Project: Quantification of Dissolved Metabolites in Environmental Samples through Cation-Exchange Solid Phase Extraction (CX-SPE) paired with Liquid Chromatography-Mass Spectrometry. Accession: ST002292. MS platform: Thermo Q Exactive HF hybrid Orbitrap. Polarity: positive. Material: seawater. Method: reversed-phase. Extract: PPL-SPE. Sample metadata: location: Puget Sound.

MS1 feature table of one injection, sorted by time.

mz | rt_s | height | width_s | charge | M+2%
299.258 | 674 | 3.1e5 | 6 | - | -
116.015 | 674 | 1.2e5 | 287 | - | -
111.021 | 674 | 3.4e5 | 2 | - | -
300.262 | 675 | 7.0e4 | 6 | - | -
95.050 | 675 | 2.2e5 | 14 | - | -
301.217 | 675 | 1.8e5 | 3 | 1 | -
102.092 | 676 | 1.7e5 | 6 | - | -
496.422 | 676 | 1.2e5 | 4 | 1 | -
111.021 | 677 | 3.4e5 | 2 | - | -
188.564 | 677 | 3.4e5 | 8 | - | -
102.092 | 677 | 1.6e5 | 3 | - | -
452.395 | 678 | 2.4e5 | 3 | 1 | -
408.369 | 680 | 2.9e5 | 3 | 1 | -
395.241 | 680 | 1.6e5 | 3 | 1 | -
124.041 | 680 | 9.5e4 | 9 | - | -
391.342 | 680 | 7.5e4 | 3 | 1 | -
247.133 | 680 | 1.2e5 | 6 | 2 | -
102.092 | 680 | 1.7e5 | 6 | - | -
123.046 | 681 | 3.0e5 | 385 | - | -
364.343 | 681 | 1.6e5 | 4 | 1 | -
369.298 | 681 | 6.6e4 | 3 | - | -
111.021 | 682 | 3.2e5 | 7 | - | -
303.232 | 682 | 4.0e5 | 3 | 1 | -
348.290 | 682 | 1.3e5 | 3 | 1 | -
320.259 | 682 | 1.1e5 | 3 | - | -
263.237 | 682 | 6.4e4 | 7 | - | -
281.248 | 683 | 7.0e4 | 18 | - | -
305.248 | 683 | 6.4e4 | 4 | - | -
327.253 | 683 | 3.0e5 | 4 | 1 | -
130.522 | 683 | 6.7e4 | 54 | - | -
425.215 | 684 | 8.7e4 | 3 | - | -
448.291 | 684 | 7.2e4 | 3 | - | -
403.233 | 684 | 2.0e5 | 3 | 1 | -
340.264 | 685 | 1.9e5 | 3 | 1 | -
124.041 | 687 | 9.0e4 | 7 | - | -
309.908 | 687 | 7.4e4 | 168 | - | -
111.021 | 687 | 3.5e5 | 5 | - | -
188.564 | 687 | 2.9e5 | 4 | - | -
257.227 | 688 | 1.1e5 | 3 | 1 | -
331.285 | 689 | 9.1e4 | 3 | - | -
246.659 | 689 | 3.0e5 | 3 | 2 | -
95.050 | 689 | 2.0e5 | 2 | - | -
226.146 | 689 | 2.0e5 | 3 | 2 | -
415.237 | 689 | 7.4e4 | 3 | - | -
124.042 | 691 | 9.2e4 | 8 | - | -
102.092 | 692 | 1.5e5 | 6 | - | -
111.021 | 692 | 3.3e5 | 6 | - | -
209.043 | 693 | 2.3e5 | 425 | - | -
280.264 | 693 | 6.9e4 | 3 | - | -
95.050 | 694 | 1.9e5 | 4 | - | -
386.125 | 695 | 8.1e4 | 3 | - | -
256.264 | 696 | 3.7e5 | 4 | 1 | -
188.564 | 696 | 3.2e5 | 9 | - | -
336.327 | 697 | 1.0e5 | 3 | - | -
124.041 | 697 | 8.6e4 | 2 | - | -
285.222 | 697 | 2.7e5 | 7 | 1 | -
209.077 | 697 | 1.1e5 | 48 | - | -
225.030 | 699 | 2.2e5 | 451 | - | -
104.532 | 699 | 7.9e4 | 84 | - | -
95.050 | 700 | 1.9e5 | 32 | - | -
124.041 | 700 | 8.8e4 | 9 | - | -
111.021 | 701 | 3.4e5 | 3 | - | -
188.564 | 701 | 3.1e5 | 8 | - | -
270.280 | 701 | 4.2e5 | 3 | 1 | -
256.264 | 701 | 3.2e5 | 4 | - | -
282.280 | 702 | 7.8e4 | 3 | - | -
476.280 | 703 | 7.5e4 | 7 | 1 | -
305.248 | 704 | 1.5e5 | 4 | 1 | -
111.021 | 706 | 3.8e5 | 5 | - | -
124.042 | 706 | 9.2e4 | 3 | - | -
223.064 | 707 | 9.2e4 | 3 | - | -
480.158 | 707 | 3.2e5 | 3 | 1 | 21
463.131 | 707 | 2.9e5 | 3 | 1 | 24
485.113 | 707 | 1.6e5 | 3 | 1 | 18
445.121 | 707 | 1.2e5 | 3 | - | -
508.190 | 707 | 1.0e5 | 3 | 1 | -
297.083 | 707 | 9.0e4 | 3 | - | -
371.102 | 707 | 8.7e4 | 3 | - | -
94.546 | 707 | 1.4e5 | 11 | - | -
102.092 | 708 | 1.7e5 | 29 | - | -
283.264 | 709 | 3.9e5 | 3 | 1 | -
188.564 | 709 | 2.8e5 | 4 | - | -
420.290 | 709 | 9.4e4 | 4 | 1 | -
265.253 | 709 | 1.1e5 | 3 | - | -
188.564 | 710 | 2.9e5 | 1 | - | -
124.041 | 711 | 9.8e4 | 4 | - | -
188.564 | 712 | 2.7e5 | 3 | - | -
403.306 | 713 | 2.1e5 | 3 | 1 | -
171.138 | 713 | 2.8e5 | 3 | 1 | -
448.364 | 713 | 1.7e5 | 3 | 1 | -
188.564 | 714 | 2.9e5 | 4 | - | -
124.041 | 715 | 8.0e4 | 1 | - | -
282.280 | 716 | 3.2e5 | 4 | 1 | -
270.279 | 717 | 1.0e5 | 5 | 1 | -
352.321 | 717 | 1.6e5 | 4 | 1 | -
326.306 | 719 | 8.0e4 | 3 | - | -
377.248 | 720 | 1.5e5 | 3 | 1 | -
124.041 | 720 | 9.4e4 | 11 | - | -
188.564 | 721 | 2.7e5 | 2 | - | -
353.121 | 721 | 8.0e4 | 3 | - | -
423.244 | 722 | 9.2e4 | 3 | 1 | -
111.021 | 722 | 3.9e5 | 11 | - | -
406.217 | 724 | 4.8e5 | 5 | 1 | -
451.275 | 724 | 1.6e5 | 5 | 1 | -
209.988 | 724 | 9.5e4 | 463 | - | -
215.089 | 726 | 1.5e5 | 3 | - | -
356.316 | 726 | 1.1e5 | 3 | 1 | -
240.162 | 726 | 3.4e5 | 3 | 2 | -
310.311 | 726 | 8.9e4 | 12 | - | -
260.675 | 726 | 3.9e5 | 3 | 2 | -
359.316 | 726 | 1.3e5 | 3 | 1 | -
443.269 | 726 | 1.0e5 | 3 | 1 | -
367.246 | 726 | 7.0e4 | 4 | - | -
94.546 | 727 | 1.1e5 | 7 | - | -
479.096 | 729 | 1.4e5 | 10 | - | -
102.092 | 729 | 1.6e5 | 8 | - | -
124.041 | 729 | 9.6e4 | 13 | - | -
181.048 | 729 | 1.5e5 | 363 | - | -
95.050 | 731 | 1.7e5 | 12 | - | -
94.546 | 731 | 1.2e5 | 14 | - | -
308.295 | 731 | 1.2e5 | 7 | 1 | -
354.337 | 732 | 1.3e5 | 6 | 1 | -
181.015 | 733 | 7.5e4 | 9 | - | -
377.230 | 733 | 6.4e4 | 2 | - | -
111.021 | 734 | 4.2e5 | 9 | - | -
188.564 | 734 | 2.8e5 | 5 | - | -
102.092 | 734 | 1.6e5 | 2 | - | -
384.326 | 735 | 8.3e4 | 3 | - | -
520.313 | 735 | 6.9e4 | 5 | - | -
263.612 | 735 | 7.6e4 | 3 | - | -
451.275 | 735 | 5.0e5 | 3 | 1 | 6
271.275 | 735 | 4.0e5 | 3 | 1 | -
427.369 | 735 | 1.1e5 | 3 | 1 | -
428.199 | 736 | 7.2e4 | 3 | - | -
284.126 | 736 | 6.6e4 | 3 | - | -
423.244 | 736 | 9.8e4 | 4 | - | -
278.011 | 737 | 7.7e4 | 230 | - | -
196.017 | 737 | 3.5e5 | 391 | - | -
188.564 | 737 | 2.7e5 | 2 | - | -
200.008 | 737 | 2.6e5 | 455 | - | -
479.096 | 737 | 2.4e5 | 4 | 1 | 9
188.564 | 738 | 2.7e5 | 2 | - | -
181.015 | 741 | 6.5e4 | 3 | - | -
188.564 | 741 | 2.6e5 | 2 | - | -
124.041 | 742 | 8.2e4 | 10 | - | -
310.311 | 743 | 4.4e5 | 3 | 1 | -
188.564 | 743 | 3.2e5 | 2 | - | -
111.021 | 743 | 4.1e5 | 6 | - | -
102.092 | 743 | 1.7e5 | 9 | - | -
95.050 | 744 | 1.8e5 | 6 | - | -
216.096 | 744 | 1.3e5 | 138 | - | -
188.564 | 744 | 3.1e5 | 3 | - | -
215.090 | 744 | 1.8e5 | 171 | - | -
209.077 | 747 | 1.1e5 | 12 | - | -
109.023 | 748 | 2.6e5 | 382 | - | -
181.015 | 748 | 6.6e4 | 5 | - | -
111.021 | 749 | 4.4e5 | 3 | - | -
188.564 | 749 | 3.3e5 | 3 | - | -
209.077 | 749 | 1.3e5 | 32 | - | -
102.092 | 749 | 1.7e5 | 7 | - | -
213.983 | 749 | 1.4e5 | 474 | - | -
462.343 | 750 | 1.1e5 | 3 | 1 | -
124.042 | 750 | 8.8e4 | 5 | - | -
95.050 | 750 | 1.7e5 | 7 | - | -
94.546 | 750 | 1.3e5 | 6 | - | -
334.311 | 751 | 7.6e4 | 4 | - | -
124.544 | 751 | 4.8e5 | 407 | - | -
554.177 | 751 | 3.7e5 | 3 | 1 | 25
110.522 | 751 | 3.4e5 | 395 | - | -
371.102 | 751 | 1.2e5 | 3 | - | -
236.172 | 752 | 8.5e4 | 3 | 2 | -
181.015 | 752 | 7.7e4 | 5 | - | -
188.564 | 753 | 3.4e5 | 6 | - | -
109.522 | 754 | 1.2e5 | 252 | - | -
405.280 | 755 | 1.2e5 | 3 | 1 | -
408.309 | 755 | 8.7e4 | 3 | - | -
552.448 | 755 | 7.2e4 | 3 | - | -
226.180 | 755 | 2.2e5 | 3 | 1 | -
431.385 | 755 | 1.4e5 | 3 | 1 | -
209.154 | 755 | 9.4e4 | 4 | - | -
91.030 | 756 | 1.5e5 | 114 | - | -
384.327 | 757 | 4.1e5 | 4 | 1 | -
298.311 | 757 | 1.2e5 | 6 | - | -
181.015 | 757 | 6.9e4 | 2 | - | -
94.546 | 757 | 1.4e5 | 15 | - | -
181.015 | 758 | 7.1e4 | 2 | - | -
508.422 | 759 | 1.2e5 | 3 | 1 | -
124.041 | 759 | 8.2e4 | 4 | - | -
476.323 | 759 | 7.6e4 | 2 | - | -
181.015 | 760 | 7.5e4 | 2 | - | -
297.279 | 761 | 6.6e4 | 3 | - | -
324.327 | 761 | 6.5e4 | 8 | - | -
395.278 | 762 | 3.2e5 | 3 | 1 | -
390.322 | 762 | 9.2e4 | 3 | - | -
283.264 | 762 | 7.9e4 | 5 | - | -
111.021 | 763 | 4.2e5 | 16 | - | -
464.396 | 763 | 2.1e5 | 3 | 1 | -
244.191 | 763 | 3.0e5 | 3 | 1 | -
188.564 | 763 | 2.8e5 | 6 | - | -
226.180 | 763 | 2.7e5 | 4 | 1 | -
